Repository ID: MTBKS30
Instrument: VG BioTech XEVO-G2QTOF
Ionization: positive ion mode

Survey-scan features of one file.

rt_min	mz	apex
3.70	477.308	8.4e2
3.70	285.133	6.9e2
3.71	259.081	7.9e2
3.71	477.300	6.3e2
3.71	519.198	7.5e2
3.71	457.132	5.5e2
3.72	259.075	5.7e2
3.72	228.064	7.1e2
3.72	544.226	5.9e2
3.73	530.251	8.4e2
3.73	543.228	1.7e3
3.73	220.152	1.4e3
3.73	250.632	1.8e3
3.74	626.389	6.5e2
3.74	202.123	1.1e3
3.74	131.085	9.0e2
3.74	544.230	6.5e2
3.74	625.380	1.8e3
3.75	191.106	8.7e2
3.75	210.121	6.3e2
3.75	607.378	6.6e2
3.75	117.069	1.8e3
3.75	448.103	1.8e3
3.75	949.508	5.8e2
3.75	149.096	5.6e2
3.75	931.481	6.2e2
3.75	626.382	5.6e2
3.76	223.097	1.7e3
3.76	177.091	1.4e3
3.76	441.247	8.8e2
3.76	163.075	7.9e2
3.76	1237.460	5.9e2
3.76	197.119	5.9e2
3.76	619.746	1.8e3
3.76	435.148	1.5e3
3.76	790.378	1.5e3
3.76	806.403	1.0e3
3.76	818.342	7.9e2
3.76	264.151	7.4e2
3.76	657.334	6.5e2
3.77	223.060	1.9e3
3.77	557.245	1.8e3
3.77	217.071	1.4e3
3.77	205.086	1.1e3
3.77	241.108	9.7e2
3.77	260.086	8.3e2
3.77	227.127	7.1e2
3.77	438.233	6.9e2
3.77	1210.517	1.1e3
3.77	808.336	1.1e3
3.77	414.220	6.3e2
3.77	501.087	6.1e2
3.77	816.836	1.9e3
3.77	417.172	1.5e3
3.77	815.831	9.5e2
3.77	193.049	9.3e2
3.77	1014.926	8.3e2
3.77	155.106	7.2e2
3.77	1236.486	7.1e2
3.77	211.060	2.0e3
3.77	921.417	1.4e3
3.77	603.260	6.5e2
3.77	808.350	1.8e3
3.77	690.294	1.2e3
3.77	815.840	1.1e3
3.77	233.138	1.9e3
3.77	264.153	1.0e3
3.77	215.127	9.3e2
3.77	1012.923	9.1e2
3.77	157.049	8.4e2
3.77	205.087	6.5e2
3.77	821.325	6.4e2
3.77	1210.012	6.3e2
3.78	842.286	2.0e3
3.78	85.029	1.5e3
3.78	391.123	1.0e3
3.78	590.201	7.4e2
3.78	922.427	6.3e2
3.78	115.039	2.2e3
3.78	423.151	7.1e2
3.78	457.156	2.1e3
3.78	277.092	1.9e3
3.78	1013.914	1.3e3
3.78	808.852	1.3e3
3.78	657.326	7.0e2
3.78	174.076	2.0e3
3.78	1210.495	9.3e2
3.78	359.169	9.2e2
3.78	1236.465	8.5e2
3.78	73.029	5.6e2
3.78	603.272	5.6e2
3.79	1407.609	5.8e2
3.79	245.138	1.3e3
3.79	611.258	9.0e2
3.79	503.088	7.0e2
3.79	414.224	6.4e2
3.79	933.261	1.1e3
3.79	1210.533	5.8e2
3.79	659.288	1.0e3
3.79	501.091	5.9e2
